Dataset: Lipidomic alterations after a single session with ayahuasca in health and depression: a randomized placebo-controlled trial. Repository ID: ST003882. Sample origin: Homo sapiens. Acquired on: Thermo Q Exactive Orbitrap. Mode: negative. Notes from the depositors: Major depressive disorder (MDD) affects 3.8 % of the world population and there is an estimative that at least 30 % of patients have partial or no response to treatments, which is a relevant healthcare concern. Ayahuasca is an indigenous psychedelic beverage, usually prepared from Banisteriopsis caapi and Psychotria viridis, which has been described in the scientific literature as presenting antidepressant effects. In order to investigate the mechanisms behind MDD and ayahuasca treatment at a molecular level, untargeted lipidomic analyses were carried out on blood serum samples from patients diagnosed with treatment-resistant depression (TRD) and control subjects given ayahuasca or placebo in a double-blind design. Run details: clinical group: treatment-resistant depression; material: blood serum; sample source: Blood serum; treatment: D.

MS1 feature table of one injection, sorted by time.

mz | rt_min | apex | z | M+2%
141.0250 | 7.09 | 1.1e5 | - | -
131.0713 | 7.09 | 1.0e5 | - | -
165.0407 | 7.09 | 8.7e4 | - | -
403.3065 | 7.10 | 1.1e5 | - | -
259.1187 | 7.10 | 8.9e4 | - | -
408.8696 | 7.10 | 8.6e4 | - | -
290.9058 | 7.10 | 8.5e4 | - | -
393.2778 | 7.12 | 3.2e5 | 1 | 42
217.0136 | 7.12 | 2.8e5 | - | -
141.0223 | 7.12 | 2.6e5 | - | -
216.9945 | 7.14 | 2.8e5 | - | -
257.1762 | 7.14 | 8.9e4 | - | -
311.2955 | 7.16 | 1.1e5 | - | -
169.0169 | 7.16 | 9.9e4 | - | -
186.1135 | 7.16 | 8.3e4 | - | -
146.9599 | 7.17 | 1.9e5 | - | -
125.9000 | 7.17 | 1.2e5 | - | -
146.9708 | 7.18 | 1.6e5 | - | -
442.8664 | 7.18 | 1.2e5 | - | -
327.2540 | 7.18 | 8.9e4 | - | -
543.2295 | 7.21 | 9.2e4 | - | -
396.1455 | 7.21 | 8.6e4 | - | -
122.0329 | 7.22 | 9.5e4 | - | -
141.0613 | 7.23 | 1.4e5 | - | -
406.9361 | 7.23 | 9.2e4 | - | -
117.0558 | 7.23 | 8.9e4 | - | -
459.2603 | 7.23 | 8.6e4 | - | -
217.0134 | 7.24 | 2.6e5 | - | -
407.2649 | 7.24 | 8.8e4 | - | -
171.0663 | 7.24 | 8.4e4 | - | -
146.9610 | 7.26 | 1.5e5 | - | -
140.9734 | 7.26 | 1.2e5 | - | -
178.0954 | 7.27 | 9.0e4 | - | -
231.9433 | 7.27 | 8.5e4 | - | -
140.9128 | 7.28 | 1.6e5 | - | -
186.1135 | 7.29 | 9.0e4 | - | -
229.1442 | 7.30 | 1.0e5 | - | -
125.9000 | 7.32 | 1.1e5 | - | -
183.0046 | 7.32 | 9.0e4 | - | -
217.0171 | 7.33 | 1.2e5 | - | -
465.2796 | 7.34 | 1.5e5 | - | -
149.0094 | 7.34 | 9.5e4 | - | -
161.0455 | 7.34 | 9.2e4 | - | -
403.1967 | 7.34 | 8.5e4 | - | -
451.8750 | 7.34 | 8.5e4 | - | -
140.9723 | 7.37 | 1.4e5 | - | -
141.0111 | 7.38 | 2.6e5 | - | -
389.1819 | 7.38 | 1.0e5 | - | -
171.0662 | 7.38 | 8.5e4 | - | -
216.9941 | 7.39 | 2.8e5 | - | -
433.9550 | 7.39 | 1.2e5 | - | -
231.0873 | 7.40 | 8.7e4 | - | -
257.1031 | 7.43 | 1.0e5 | - | -
243.1602 | 7.43 | 8.7e4 | - | -
229.0445 | 7.44 | 8.4e4 | - | -
304.9641 | 7.45 | 1.1e5 | - | -
218.9632 | 7.45 | 9.1e4 | - | -
165.0407 | 7.45 | 8.7e4 | - | -
136.8630 | 7.46 | 1.1e5 | - | -
155.1077 | 7.46 | 1.0e5 | - | -
132.8678 | 7.47 | 2.7e5 | - | -
513.3023 | 7.47 | 2.5e5 | - | -
591.2800 | 7.47 | 2.4e5 | 1 | 63
445.2573 | 7.47 | 2.2e5 | - | -
531.2839 | 7.47 | 1.7e5 | - | -
125.9000 | 7.47 | 1.5e5 | - | -
421.2996 | 7.47 | 1.5e5 | - | -
401.2180 | 7.47 | 1.4e5 | - | -
673.4312 | 7.47 | 1.1e5 | - | -
345.1553 | 7.47 | 9.8e4 | - | -
132.9234 | 7.47 | 9.0e4 | - | -
417.5452 | 7.49 | 1.8e5 | - | -
217.0864 | 7.49 | 1.3e5 | - | -
209.0042 | 7.49 | 1.1e5 | - | -
241.1444 | 7.49 | 1.1e5 | - | -
234.9286 | 7.49 | 8.8e4 | - | -
400.3064 | 7.49 | 8.5e4 | - | -
145.0869 | 7.49 | 8.3e4 | - | -
380.0326 | 7.50 | 5.1e5 | 1 | -
217.0138 | 7.50 | 3.0e5 | - | -
141.0224 | 7.50 | 2.8e5 | - | -
619.3001 | 7.50 | 2.3e5 | 1 | -
541.3227 | 7.50 | 2.2e5 | - | -
282.9711 | 7.50 | 2.1e5 | - | -
417.0937 | 7.50 | 1.8e5 | - | -
127.0400 | 7.50 | 1.4e5 | - | -
156.9810 | 7.50 | 1.3e5 | - | -
497.3155 | 7.50 | 1.1e5 | - | -
139.0070 | 7.50 | 1.1e5 | - | -
229.1079 | 7.50 | 1.0e5 | - | -
287.0447 | 7.50 | 1.0e5 | - | -
689.5572 | 7.50 | 8.8e4 | - | -
159.9787 | 7.50 | 8.4e4 | - | -
141.0110 | 7.51 | 2.6e5 | - | -
252.9786 | 7.51 | 2.4e5 | - | -
355.0106 | 7.51 | 2.4e5 | - | -
465.2795 | 7.51 | 1.5e5 | - | -
515.2990 | 7.51 | 1.1e5 | - | -
104.3320 | 7.51 | 9.4e4 | - | -
134.8651 | 7.52 | 2.0e5 | - | -
216.9178 | 7.52 | 1.3e5 | - | -
354.0134 | 7.53 | 1.3e5 | - | -
514.3035 | 7.53 | 1.2e5 | - | -
290.9060 | 7.53 | 1.0e5 | - | -
229.1442 | 7.53 | 9.9e4 | - | -
126.9872 | 7.53 | 9.2e4 | - | -
403.1970 | 7.55 | 1.1e5 | - | -
568.2260 | 7.55 | 1.1e5 | - | -
237.9503 | 7.56 | 1.0e5 | - | -
131.0713 | 7.56 | 9.0e4 | - | -
123.0564 | 7.57 | 8.7e4 | - | -
141.0113 | 7.58 | 2.5e5 | - | -
139.0230 | 7.58 | 8.9e4 | - | -
217.0134 | 7.59 | 2.5e5 | - | -
146.9597 | 7.59 | 1.6e5 | - | -
375.2023 | 7.61 | 8.5e4 | - | -
146.9720 | 7.62 | 1.6e5 | - | -
141.0244 | 7.62 | 1.1e5 | - | -
171.0200 | 7.62 | 8.4e4 | - | -
469.8852 | 7.63 | 1.4e5 | - | -
216.9192 | 7.63 | 1.2e5 | - | -
188.8975 | 7.64 | 2.2e5 | - | -
146.9709 | 7.64 | 1.4e5 | - | -
227.1290 | 7.64 | 1.1e5 | - | -
146.9599 | 7.67 | 1.5e5 | - | -
283.1916 | 7.67 | 1.3e5 | - | -
435.8608 | 7.68 | 9.6e4 | - | -
141.0626 | 7.69 | 1.1e5 | - | -
217.0902 | 7.69 | 8.9e4 | - | -
190.8945 | 7.70 | 1.5e5 | - | -
336.8935 | 7.70 | 1.1e5 | - | -
186.1136 | 7.70 | 9.8e4 | - | -
145.0870 | 7.70 | 9.8e4 | - | -
287.0446 | 7.72 | 1.0e5 | - | -
508.8124 | 7.72 | 8.9e4 | - | -
125.0432 | 7.72 | 8.8e4 | - | -
355.9777 | 7.73 | 4.4e5 | - | -
141.0226 | 7.73 | 2.6e5 | - | -
141.0612 | 7.73 | 1.4e5 | - | -
233.9786 | 7.73 | 9.5e4 | - | -
255.9604 | 7.73 | 9.2e4 | - | -
549.2598 | 7.73 | 9.0e4 | - | -
424.8565 | 7.74 | 1.1e5 | - | -
343.1760 | 7.74 | 8.7e4 | - | -
141.0110 | 7.75 | 2.4e5 | - | -
385.9705 | 7.75 | 1.4e5 | - | -
217.0171 | 7.75 | 9.6e4 | - | -
316.9247 | 7.76 | 8.7e4 | - | -
327.2538 | 7.78 | 1.1e5 | - | -
253.1443 | 7.79 | 9.2e4 | - | -
347.1712 | 7.79 | 8.4e4 | - | -
215.1653 | 7.79 | 8.4e4 | - | -
327.1450 | 7.81 | 8.6e4 | - | -
216.9944 | 7.82 | 2.0e5 | - | -
146.9605 | 7.82 | 1.4e5 | - | -
406.9362 | 7.82 | 1.0e5 | - | -
341.1961 | 7.82 | 8.9e4 | - | -
375.1663 | 7.82 | 8.7e4 | - | -
140.9732 | 7.84 | 1.2e5 | - | -
465.0394 | 7.84 | 9.8e4 | - | -
146.9610 | 7.84 | 9.3e4 | - | -
245.1030 | 7.84 | 9.2e4 | - | -
243.9530 | 7.84 | 9.0e4 | - | -
118.9695 | 7.85 | 1.2e5 | - | -
118.0411 | 7.85 | 1.0e5 | - | -
229.1443 | 7.85 | 9.6e4 | - | -
334.9929 | 7.85 | 8.7e4 | - | -
113.0608 | 7.86 | 1.1e5 | - | -
227.1654 | 7.87 | 1.6e5 | - | -
129.0193 | 7.87 | 1.2e5 | - | -
125.0431 | 7.87 | 9.8e4 | - | -
255.1238 | 7.87 | 9.0e4 | - | -
474.8536 | 7.88 | 1.3e5 | - | -
357.1917 | 7.88 | 1.2e5 | - | -
285.2072 | 7.88 | 1.0e5 | - | -
512.8379 | 7.88 | 9.7e4 | - | -
396.1462 | 7.88 | 9.4e4 | - | -
580.3624 | 7.90 | 2.3e5 | - | -
202.0295 | 7.90 | 1.4e5 | - | -
241.1808 | 7.90 | 1.0e5 | - | -
141.0920 | 7.90 | 1.0e5 | - | -
393.1711 | 7.90 | 9.7e4 | - | -
175.0975 | 7.90 | 8.8e4 | - | -
572.8050 | 7.91 | 1.2e5 | - | -
365.8885 | 7.91 | 1.2e5 | - | -
465.0329 | 7.91 | 1.2e5 | - | -
259.1552 | 7.91 | 9.8e4 | - | -
255.9489 | 7.92 | 1.1e5 | - | -
169.0169 | 7.92 | 9.5e4 | - | -
275.0262 | 7.93 | 1.1e5 | - | -
352.9487 | 7.93 | 1.1e5 | - | -
217.0140 | 7.94 | 2.1e5 | - | -
431.2279 | 7.94 | 1.2e5 | - | -
475.2542 | 7.94 | 1.0e5 | - | -
299.1863 | 7.96 | 1.3e5 | - | -
231.0873 | 7.96 | 1.0e5 | - | -
396.9834 | 7.96 | 9.5e4 | - | -
259.1188 | 7.96 | 8.7e4 | - | -
323.2205 | 7.96 | 8.6e4 | - | -
470.2604 | 7.97 | 1.8e5 | - | -
